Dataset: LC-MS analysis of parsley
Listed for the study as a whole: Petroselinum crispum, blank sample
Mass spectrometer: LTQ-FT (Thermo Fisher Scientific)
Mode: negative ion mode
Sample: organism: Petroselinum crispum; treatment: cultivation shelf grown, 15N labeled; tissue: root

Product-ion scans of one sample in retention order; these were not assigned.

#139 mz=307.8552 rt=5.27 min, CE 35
(263.8924, 100) | (261.9388, 9) | (218.0106, 6) | (235.9060, 3) | (289.9831, 3) | (220.0284, 3) | (260.9240, 2) | (266.0865, 2) | (280.0478, 2) | (270.1506, 1)

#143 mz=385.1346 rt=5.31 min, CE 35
(339.1110, 100) | (366.9965, 4) | (341.1792, 4) | (340.1173, 3) | (355.7924, 2) | (297.2176, 2) | (241.9607, 1)

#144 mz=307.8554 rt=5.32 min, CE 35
(263.8355, 100) | (261.1551, 8) | (262.0044, 6) | (219.9961, 4) | (247.1552, 3) | (150.8553, 1) | (269.2371, 1)

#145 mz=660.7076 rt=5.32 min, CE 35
(353.0304, 100) | (262.8947, 13) | (641.7735, 12) | (637.4858, 11) | (570.7164, 9) | (614.7856, 9) | (425.1386, 7) | (488.1251, 5) | (586.7618, 4) | (190.8828, 4) | (572.4136, 3) | (218.9217, 3) | (651.6708, 3) | (615.9603, 2) | (646.3490, 2) | (265.0909, 2) | (605.1802, 2) | (526.8038, 2)

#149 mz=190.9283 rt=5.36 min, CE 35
(146.9541, 100)

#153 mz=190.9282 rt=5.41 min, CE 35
(146.8245, 100)

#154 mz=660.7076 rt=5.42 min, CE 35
(352.8682, 100) | (651.0895, 15) | (614.4019, 14) | (218.8280, 12) | (570.7945, 11) | (615.1953, 9) | (619.0767, 7) | (646.8493, 3) | (262.7570, 2) | (625.6193, 2) | (632.4655, 1) | (440.7339, 1) | (529.0916, 1)

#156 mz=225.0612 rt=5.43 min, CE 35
(178.9852, 100) | (207.1217, 32) | (180.9973, 26) | (167.1025, 5) | (196.9131, 4) | (160.9692, 3) | (209.0540, 2) | (205.0366, 1)

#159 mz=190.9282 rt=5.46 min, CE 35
(146.8271, 100) | (172.7824, 1)

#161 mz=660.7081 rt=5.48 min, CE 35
(353.0046, 100) | (570.8146, 24) | (262.8837, 19) | (614.8954, 13) | (613.5528, 12) | (572.6154, 12) | (631.1295, 9) | (637.9230, 8) | (632.4114, 4) | (628.2601, 3) | (586.5960, 3) | (526.7983, 2) | (219.1347, 1) | (506.4888, 1)

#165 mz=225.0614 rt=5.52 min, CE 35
(179.0170, 100) | (207.0882, 32) | (180.8246, 30) | (131.9581, 8) | (150.8465, 8) | (153.0941, 7) | (209.0278, 5) | (121.0447, 4) | (132.9722, 4) | (143.1796, 3) | (183.8442, 2) | (119.0872, 2) | (154.1624, 1)

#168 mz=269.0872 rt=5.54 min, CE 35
(223.0653, 100) | (225.0304, 49) | (250.9604, 18) | (226.1707, 5) | (178.8769, 4) | (148.9598, 4) | (150.8932, 2) | (220.8191, 2) | (149.8309, 2) | (224.2278, 2) | (214.1514, 1) | (117.1379, 1) | (206.0454, 1)

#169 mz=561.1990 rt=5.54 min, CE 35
(514.9853, 100) | (516.9529, 84) | (515.8583, 79) | (543.0524, 60) | (552.4304, 55) | (321.1639, 51) | (538.7840, 49) | (471.1194, 44) | (448.9823, 33)

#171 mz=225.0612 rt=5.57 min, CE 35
(178.9635, 100) | (206.9531, 33) | (180.9665, 22) | (209.0369, 4) | (151.0015, 4) | (205.2474, 2) | (194.9769, 2)

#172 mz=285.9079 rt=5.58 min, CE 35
(239.9543, 100) | (241.9594, 6) | (267.3127, 6) | (243.0978, 5) | (241.0443, 4) | (128.0301, 2) | (250.2386, 2) | (213.9739, 1) | (223.9714, 1) | (268.1287, 1) | (232.0092, 1)

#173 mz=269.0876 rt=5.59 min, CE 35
(223.1545, 100) | (225.0619, 37) | (250.8421, 23) | (241.0996, 11) | (149.0668, 11) | (197.1116, 5) | (201.1997, 4) | (162.9096, 3) | (242.9994, 3) | (249.0381, 2) | (227.1219, 2) | (194.9693, 2) | (176.8972, 2) | (183.1706, 1) | (207.2094, 1) | (150.9775, 1) | (164.9601, 1)

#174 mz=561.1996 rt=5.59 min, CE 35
(537.7191, 100) | (514.7903, 81) | (543.7714, 55) | (515.7721, 26) | (471.5492, 26) | (444.9501, 25) | (473.1105, 25) | (381.2670, 18) | (470.6553, 11) | (542.2725, 9) | (516.8895, 9)

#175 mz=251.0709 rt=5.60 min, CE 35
(207.0742, 100) | (233.0552, 50) | (223.1423, 24) | (205.0284, 19) | (124.8456, 14) | (166.8917, 13) | (132.9608, 12) | (209.0194, 9) | (222.2055, 8) | (191.8346, 6) | (119.1288, 6) | (89.0294, 5) | (176.8671, 3) | (163.0928, 2) | (165.9561, 2)

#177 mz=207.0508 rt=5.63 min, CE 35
(161.0495, 100) | (162.9900, 19)

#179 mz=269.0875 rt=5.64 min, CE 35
(223.0524, 100) | (225.0689, 30) | (251.0076, 27) | (151.0128, 9) | (178.9963, 4) | (241.0541, 4) | (252.9481, 4) | (180.8372, 3) | (239.1716, 3) | (149.1428, 3)

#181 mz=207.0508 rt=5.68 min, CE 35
(161.0313, 100) | (162.9438, 22)

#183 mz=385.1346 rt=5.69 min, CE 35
(339.2128, 100) | (358.1833, 2)

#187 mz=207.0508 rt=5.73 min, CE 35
(160.9512, 100) | (162.9715, 21)

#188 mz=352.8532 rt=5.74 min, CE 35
(262.7970, 100) | (308.9092, 13) | (264.8934, 8) | (307.0629, 7) | (218.8707, 6) | (190.8661, 5) | (146.8856, 2) | (211.0574, 1) | (221.1378, 1)

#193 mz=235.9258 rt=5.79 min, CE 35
(145.8110, 100) | (147.9462, 2)

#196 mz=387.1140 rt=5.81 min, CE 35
(341.0497, 100) | (368.8902, 6) | (343.0792, 2) | (319.2529, 2)

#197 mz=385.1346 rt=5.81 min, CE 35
(339.1511, 100) | (367.0133, 4) | (341.0587, 3) | (297.8857, 2) | (361.2031, 2) | (296.0248, 2) | (363.8534, 2) | (341.8939, 1)

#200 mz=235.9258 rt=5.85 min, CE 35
(145.9035, 100) | (191.9542, 11) | (189.9528, 1)

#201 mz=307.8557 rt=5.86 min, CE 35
(263.9351, 100) | (261.0124, 9) | (217.9477, 7) | (262.1322, 4) | (220.0203, 2) | (265.1988, 1) | (289.1450, 1)

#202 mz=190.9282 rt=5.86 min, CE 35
(146.9659, 100)

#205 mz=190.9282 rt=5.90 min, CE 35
(146.9293, 100)

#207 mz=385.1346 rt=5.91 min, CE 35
(339.1461, 100) | (366.8875, 9) | (193.0235, 2) | (283.0348, 2) | (362.7956, 2) | (339.9061, 1)

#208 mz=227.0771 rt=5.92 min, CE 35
(180.9835, 100) | (209.0432, 8) | (182.9269, 2)

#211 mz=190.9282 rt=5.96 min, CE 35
(146.8698, 100)

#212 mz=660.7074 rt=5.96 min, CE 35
(353.0370, 100) | (570.7960, 38) | (262.8262, 24) | (614.9050, 22) | (642.9869, 15) | (651.3328, 14) | (218.9854, 12) | (604.6019, 11) | (514.3231, 8) | (616.9683, 5) | (480.4213, 5) | (515.1360, 4) | (621.8311, 4) | (593.3525, 3) | (572.7034, 2) | (628.6982, 1)

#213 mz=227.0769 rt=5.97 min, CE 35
(181.0423, 100) | (208.7736, 6) | (182.9391, 4)

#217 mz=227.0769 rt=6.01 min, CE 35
(180.9657, 100) | (209.0174, 12) | (183.1030, 3) | (159.1573, 2) | (210.9763, 2)

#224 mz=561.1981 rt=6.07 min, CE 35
(515.3031, 100) | (552.1380, 67) | (530.5782, 65) | (470.8824, 42) | (499.8478, 36) | (465.4780, 28) | (542.7166, 27) | (486.8537, 14) | (516.8201, 10) | (518.1086, 8)

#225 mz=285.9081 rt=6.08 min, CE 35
(239.9128, 100) | (241.9511, 12) | (214.0795, 4) | (220.1364, 4) | (250.2380, 3) | (226.9930, 2) | (198.0439, 2) | (145.9319, 2) | (269.0081, 2) | (237.9550, 1) | (110.9861, 1) | (268.2076, 1)

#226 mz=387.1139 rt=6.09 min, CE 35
(341.0760, 100) | (368.9258, 6) | (241.9094, 5) | (342.7487, 5) | (371.4286, 4) | (322.8075, 2) | (325.0974, 2) | (298.7466, 2) | (308.9657, 1)

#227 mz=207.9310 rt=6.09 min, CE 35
(145.8161, 100) | (162.0582, 45) | (161.1330, 17) | (168.1388, 2) | (189.1724, 2) | (191.1460, 2) | (136.0223, 2) | (179.8637, 2) | (83.9474, 1) | (189.9159, 1) | (117.9080, 1)

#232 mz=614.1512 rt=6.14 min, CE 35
(595.8640, 100) | (569.7203, 72) | (523.7856, 30) | (539.7799, 28) | (590.8036, 27) | (549.7315, 21) | (510.8057, 17) | (524.7409, 13) | (553.1645, 11) | (604.8443, 11) | (478.1463, 10) | (597.8391, 9) | (468.0446, 6)

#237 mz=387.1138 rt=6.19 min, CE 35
(341.1310, 100) | (368.7804, 5) | (342.9936, 2) | (369.8298, 2) | (241.7997, 2) | (342.3549, 1)

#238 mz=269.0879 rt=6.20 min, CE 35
(222.9662, 100) | (225.0053, 28) | (250.9813, 15) | (100.8935, 5) | (205.2241, 4) | (223.9749, 4) | (195.2152, 3) | (260.0627, 3) | (241.9524, 2) | (179.0692, 2) | (180.8526, 2) | (227.2886, 2) | (241.0085, 2) | (149.0772, 2) | (151.1224, 1) | (201.1249, 1)

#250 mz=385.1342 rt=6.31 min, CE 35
(339.2354, 100) | (341.0739, 4) | (251.2124, 3) | (339.9520, 3) | (367.0619, 3) | (376.3234, 2) | (234.9652, 2) | (341.9162, 2) | (288.8699, 1) | (297.9648, 1)

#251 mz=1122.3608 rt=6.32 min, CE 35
(1120.2217, 100) | (871.7179, 14)

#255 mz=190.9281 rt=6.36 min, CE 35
(146.9066, 100)

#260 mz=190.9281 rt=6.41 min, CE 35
(146.8854, 100)

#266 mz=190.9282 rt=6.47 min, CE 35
(146.9338, 100) | (102.9917, 1)

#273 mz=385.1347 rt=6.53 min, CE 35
(339.1540, 100) | (362.2713, 5) | (353.8302, 5) | (366.8985, 4) | (348.9990, 1)

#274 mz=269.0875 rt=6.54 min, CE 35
(223.0188, 100) | (224.9958, 11) | (269.0864, 8) | (250.9676, 6) | (180.9615, 5) | (241.2425, 2) | (182.0233, 2) | (252.0193, 2) | (179.1848, 1) | (184.2334, 1)
